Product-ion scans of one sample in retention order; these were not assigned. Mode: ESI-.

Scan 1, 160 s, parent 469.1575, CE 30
strong (>30%): 379.1634
medium (5-30%): 152.9962 301.1438 347.1456 377.2538
weak (<5%): 145.0382 266.0611

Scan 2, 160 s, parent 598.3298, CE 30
strong (>30%): 327.2314 329.2364 527.2542 546.3364
medium (5-30%): 283.2354 329.2625 548.3312 548.3492
weak (<5%): 285.2482

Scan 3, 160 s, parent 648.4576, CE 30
strong (>30%): 648.4590
medium (5-30%): 201.1472 534.1662 610.1791
weak (<5%): 464.3202 523.2452 534.2258 550.2568 610.2059

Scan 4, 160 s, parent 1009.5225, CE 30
strong (>30%): 1009.5273
weak (<5%): 971.5400 973.5312

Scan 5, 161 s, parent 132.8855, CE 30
strong (>30%): 132.8904
medium (5-30%): 132.8712

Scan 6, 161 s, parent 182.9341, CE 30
strong (>30%): 61.9888 152.9261
medium (5-30%): 122.9142

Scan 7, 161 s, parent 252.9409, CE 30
strong (>30%): 180.9425 198.9511
medium (5-30%): 42.9994
weak (<5%): 136.9807

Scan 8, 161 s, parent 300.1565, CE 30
strong (>30%): 96.9613 112.9880 138.9722 198.9921
medium (5-30%): 87.9768 110.0605

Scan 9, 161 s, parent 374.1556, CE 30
strong (>30%): 162.8385 166.0177 320.0870
medium (5-30%): 65.9983 112.0383 113.0424 117.0430 167.0158 234.0458 247.0610 299.9449 299.9630 301.9544 319.0745

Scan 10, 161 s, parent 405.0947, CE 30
strong (>30%): 166.0151 212.0544
medium (5-30%): 155.0926 208.1198 235.0434 369.2307
weak (<5%): 126.9372 184.9916 221.0420 231.0403

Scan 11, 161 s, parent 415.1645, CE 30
strong (>30%): 59.0163 117.0468
medium (5-30%): 113.0320

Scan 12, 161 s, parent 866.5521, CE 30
strong (>30%): 771.5065 816.5185 816.5531 866.5526
medium (5-30%): 814.5024 816.5943 816.6183 816.6304

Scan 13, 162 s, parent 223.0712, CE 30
strong (>30%): 65.9995 154.9230

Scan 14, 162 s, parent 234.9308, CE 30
strong (>30%): 65.9992 90.0221 168.9033
medium (5-30%): 89.0124

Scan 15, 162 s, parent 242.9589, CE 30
strong (>30%): 96.9675

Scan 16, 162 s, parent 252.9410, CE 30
strong (>30%): 198.9555
medium (5-30%): 43.0000 180.9420
weak (<5%): 96.9606

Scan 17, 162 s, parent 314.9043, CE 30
strong (>30%): 258.9201 260.9174
medium (5-30%): 146.8569 146.8657 288.0244
weak (<5%): 144.8720

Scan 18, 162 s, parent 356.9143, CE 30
strong (>30%): 258.9151 284.9225 302.9284
medium (5-30%): 43.0001 87.9755 89.9689 140.9749 195.9847

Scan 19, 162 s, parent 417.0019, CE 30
strong (>30%): 263.9869 354.0255
medium (5-30%): 59.0163 124.0377 155.0201

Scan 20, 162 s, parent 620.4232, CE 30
strong (>30%): 201.1458 620.4272
medium (5-30%): 327.2270 436.2838 546.3310 546.3521 584.1743
weak (<5%): 59.0152 173.1127 283.2479

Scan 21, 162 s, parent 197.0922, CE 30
strong (>30%): 61.9906

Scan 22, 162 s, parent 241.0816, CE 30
strong (>30%): 146.8651
medium (5-30%): 99.0193

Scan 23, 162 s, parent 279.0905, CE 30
strong (>30%): 65.9979 112.0374 146.8660 260.9212
medium (5-30%): 59.0141 143.0049 144.8665

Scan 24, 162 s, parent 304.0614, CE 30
strong (>30%): 89.9682

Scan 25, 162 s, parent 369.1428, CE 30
strong (>30%): 41.9990 155.0943 208.1158
medium (5-30%): 41.0153 59.0149 112.0851 140.0127

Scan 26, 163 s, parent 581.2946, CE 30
strong (>30%): 581.2861 581.3087
medium (5-30%): 581.3577

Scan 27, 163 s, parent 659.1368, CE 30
strong (>30%): 659.1375
weak (<5%): 519.1409 546.1599 547.1472 548.1593 562.1484 564.1497 576.9615 577.1831 579.1517 621.1729 623.0132 623.1425 623.1681

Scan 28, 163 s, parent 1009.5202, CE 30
strong (>30%): 1009.5284
weak (<5%): 397.1388 659.1053 673.3217 973.5248 973.5613

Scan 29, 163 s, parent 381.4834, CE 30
strong (>30%): 148.0085 241.0303

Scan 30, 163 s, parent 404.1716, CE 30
strong (>30%): 180.0276 226.0728
medium (5-30%): 372.0249

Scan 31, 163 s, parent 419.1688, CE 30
strong (>30%): 111.0492 119.0525 166.0105 184.9945 212.0549 301.1332 365.1464

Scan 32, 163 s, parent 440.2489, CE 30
strong (>30%): 226.0760 369.2101 422.8665
medium (5-30%): 141.1099 180.0305

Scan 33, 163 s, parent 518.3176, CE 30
strong (>30%): 466.3284
medium (5-30%): 142.9672 195.9736 238.0451 248.9782 280.0380 303.9732 468.3366
weak (<5%): 140.9758 164.0670 197.9660 377.2671

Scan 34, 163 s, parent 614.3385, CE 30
strong (>30%): 570.3042
medium (5-30%): 300.1976 556.2827 568.3060
weak (<5%): 132.8860

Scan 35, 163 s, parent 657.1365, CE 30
strong (>30%): 657.1406
medium (5-30%): 621.1517
weak (<5%): 518.1499 519.1448 519.1703 545.1440 546.1458 546.1643 562.1445 562.1602 562.1780 577.1588 577.1770 655.4177

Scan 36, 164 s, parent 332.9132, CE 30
strong (>30%): 258.9227
medium (5-30%): 208.1181 240.9126 260.9176
weak (<5%): 41.9983 112.0905

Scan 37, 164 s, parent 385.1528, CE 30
strong (>30%): 112.0139 124.0413 126.0533 155.0716 156.0626 156.0692 198.0519 226.0692
medium (5-30%): 92.9271 138.0544

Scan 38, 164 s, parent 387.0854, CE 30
strong (>30%): 106.9992 166.0166 180.0294 197.0607 324.1902
medium (5-30%): 184.9906

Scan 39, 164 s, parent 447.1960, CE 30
strong (>30%): 145.0401 393.1720
medium (5-30%): 411.1747

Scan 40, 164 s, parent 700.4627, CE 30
strong (>30%): 650.4769
medium (5-30%): 556.3735

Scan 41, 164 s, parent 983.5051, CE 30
strong (>30%): 983.5138
weak (<5%): 673.3579 980.3628

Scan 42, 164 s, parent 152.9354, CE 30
strong (>30%): 78.9603

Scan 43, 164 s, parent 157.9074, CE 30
strong (>30%): 61.9882

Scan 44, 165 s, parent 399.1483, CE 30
strong (>30%): 85.0285 117.0426 149.0697

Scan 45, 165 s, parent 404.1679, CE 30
strong (>30%): 180.0285

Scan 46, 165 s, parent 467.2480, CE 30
strong (>30%): 467.2469
medium (5-30%): 130.0898 182.0857 197.9689 199.1080 240.1764 264.1578 284.1544 292.1664
weak (<5%): 130.0810 144.9703 240.1681 257.1107 423.2402

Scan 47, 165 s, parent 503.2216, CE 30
strong (>30%): 467.2478
medium (5-30%): 130.0870 284.1596
weak (<5%): 422.8592

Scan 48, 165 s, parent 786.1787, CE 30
strong (>30%): 674.1371 750.2016 750.2334
medium (5-30%): 638.1589 660.1647 786.1723
weak (<5%): 535.1507 750.1473

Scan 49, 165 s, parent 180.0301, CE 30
strong (>30%): 151.9983

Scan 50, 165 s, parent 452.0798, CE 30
strong (>30%): 235.9742 320.9846 452.0854
medium (5-30%): 130.0851 187.1066 193.9615 199.1103 219.9788 263.9662 273.0905 276.9980 302.9854 325.1047 393.2136

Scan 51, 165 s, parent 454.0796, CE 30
strong (>30%): 322.9869 410.0974 454.0812
medium (5-30%): 130.0868 143.1257 221.9686 221.9854 237.9629 243.0814 249.9711 304.9818
weak (<5%): 143.1184

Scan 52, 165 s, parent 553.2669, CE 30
strong (>30%): 553.2676
weak (<5%): 142.9727 393.1747 447.1996

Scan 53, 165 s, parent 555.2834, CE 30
strong (>30%): 555.2851
weak (<5%): 225.0054

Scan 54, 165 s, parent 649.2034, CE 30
strong (>30%): 613.2326
medium (5-30%): 356.9817 357.0012 611.1838
weak (<5%): 374.9904

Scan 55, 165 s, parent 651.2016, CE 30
strong (>30%): 613.2222 615.2283
medium (5-30%): 356.9913 358.9872 613.2637 615.2598 615.6238

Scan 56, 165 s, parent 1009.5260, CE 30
strong (>30%): 1009.5296

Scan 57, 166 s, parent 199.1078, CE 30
strong (>30%): 43.0011 92.9284 116.9344

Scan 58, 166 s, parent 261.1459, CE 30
strong (>30%): 144.8719

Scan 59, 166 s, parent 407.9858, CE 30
strong (>30%): 208.1193 209.1201
weak (<5%): 155.0926

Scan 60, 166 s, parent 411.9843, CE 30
strong (>30%): 195.9738 347.0876 374.1552
medium (5-30%): 142.9746

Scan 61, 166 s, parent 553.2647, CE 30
strong (>30%): 553.2648
weak (<5%): 225.0157 393.1621 393.1891 490.2961 526.3168

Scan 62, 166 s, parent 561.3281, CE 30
strong (>30%): 436.2824 515.2781 523.2543 525.2543
medium (5-30%): 436.3076 509.3196 516.3139 525.2684

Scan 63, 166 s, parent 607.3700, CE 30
strong (>30%): 492.3472 580.3574
medium (5-30%): 492.3101 562.3574 571.1921 571.2256 580.3291

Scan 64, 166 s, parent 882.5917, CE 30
strong (>30%): 657.5027 657.5302 832.5712 832.6075 882.5789
medium (5-30%): 365.2661 814.5981
weak (<5%): 832.5206

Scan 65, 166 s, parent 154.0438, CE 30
strong (>30%): 57.9762

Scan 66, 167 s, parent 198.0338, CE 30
strong (>30%): 57.9765 112.0090 162.8446
medium (5-30%): 42.0056 97.9948 154.0462 160.8442
weak (<5%): 42.0009 55.0282

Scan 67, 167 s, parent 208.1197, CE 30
strong (>30%): 41.9994 52.0198 112.0831

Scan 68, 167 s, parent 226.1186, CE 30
strong (>30%): 130.0897
medium (5-30%): 59.0162 66.0021 106.9956
weak (<5%): 83.0125

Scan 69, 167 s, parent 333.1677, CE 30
strong (>30%): 41.9989 258.9222
medium (5-30%): 52.0209 112.0874 155.0908 208.1185 242.9020 258.9087 260.9101 260.9247

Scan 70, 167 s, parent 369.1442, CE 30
strong (>30%): 208.1197
medium (5-30%): 41.9987 112.0871 155.0930
weak (<5%): 41.0149 167.0961

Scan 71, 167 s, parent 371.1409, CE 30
strong (>30%): 41.9987 208.1178
medium (5-30%): 41.0150 112.0847 155.0925 155.1025 210.1210 218.0337 275.0461
weak (<5%): 52.0183 209.1183

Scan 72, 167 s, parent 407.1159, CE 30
strong (>30%): 208.1188
medium (5-30%): 155.0925

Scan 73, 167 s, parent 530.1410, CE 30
strong (>30%): 148.0073 255.2317 480.3125 494.2189
medium (5-30%): 70.0317 120.0136 197.9614 201.0799 224.0684 235.0403 244.0800 478.2112 480.2840 500.2410

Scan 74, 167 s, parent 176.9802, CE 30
strong (>30%): 59.0146

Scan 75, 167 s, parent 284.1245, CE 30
strong (>30%): 41.9990 137.0750 139.0868

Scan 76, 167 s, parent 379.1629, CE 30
strong (>30%): 206.0361 317.8910

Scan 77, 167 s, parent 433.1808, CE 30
strong (>30%): 124.0392 205.0524 206.0482 266.0557 379.1625 397.1895
medium (5-30%): 131.0249 156.0591

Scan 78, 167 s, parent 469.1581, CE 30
strong (>30%): 379.1544 464.3146
medium (5-30%): 142.9688 145.0458 206.0451 295.1325 379.1716
weak (<5%): 308.1391

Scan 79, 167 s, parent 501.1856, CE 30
strong (>30%): 304.2434 379.1513 383.1979 411.1931 457.2218
medium (5-30%): 213.0829 379.1745

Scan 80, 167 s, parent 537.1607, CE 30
strong (>30%): 301.1372 379.1621 433.1761
medium (5-30%): 274.1281 359.0929 376.2046 457.2383

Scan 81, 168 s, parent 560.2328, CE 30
strong (>30%): 283.2599 508.3357 522.2588 524.2518 524.2678
medium (5-30%): 255.9794 524.2309

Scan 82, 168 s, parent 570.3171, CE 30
strong (>30%): 144.9741 248.9858 257.2337 301.2052 301.2190 520.3250
medium (5-30%): 195.9738 354.9856

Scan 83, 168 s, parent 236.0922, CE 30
strong (>30%): 59.0162

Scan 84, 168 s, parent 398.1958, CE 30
strong (>30%): 108.0449 148.0766 192.1023 212.1037 296.1573 362.2014
medium (5-30%): 41.9999 123.0845

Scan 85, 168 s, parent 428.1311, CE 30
strong (>30%): 129.0542 197.9678 223.0769

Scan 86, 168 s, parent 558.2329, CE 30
strong (>30%): 508.3353 522.2548
medium (5-30%): 283.2660
weak (<5%): 197.9559 506.3232 527.2465

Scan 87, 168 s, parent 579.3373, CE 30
strong (>30%): 464.3065 552.3369
medium (5-30%): 438.3058 543.2722 552.3163

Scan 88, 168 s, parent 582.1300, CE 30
strong (>30%): 124.0394 129.0122 158.0265 173.0029 408.1178
medium (5-30%): 101.0160 178.9933 203.0526 206.9885 249.0931 283.2618 307.2599 508.3459 511.1165

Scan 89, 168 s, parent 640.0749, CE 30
strong (>30%): 553.0939 604.0941
medium (5-30%): 305.0344 594.0749 595.0501 622.0659 622.0810
weak (<5%): 130.8859 433.4936

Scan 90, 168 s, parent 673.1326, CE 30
strong (>30%): 637.1594
medium (5-30%): 534.1719 561.1331 593.2333 593.2637 637.1363 658.5031
weak (<5%): 593.1603

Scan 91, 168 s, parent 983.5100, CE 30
strong (>30%): 983.5014
weak (<5%): 696.6660

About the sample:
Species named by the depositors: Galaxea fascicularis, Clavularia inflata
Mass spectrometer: ABI Sciex 6600 TripleTOF
This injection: time: 72 h; material: whole coral holobiont; treatment: control (27 °C); method: HILIC, negative mode; chromatography: HILIC; ACQUITY UPLC BEH Amide (100 x 2.1mm,1.7um)
Title: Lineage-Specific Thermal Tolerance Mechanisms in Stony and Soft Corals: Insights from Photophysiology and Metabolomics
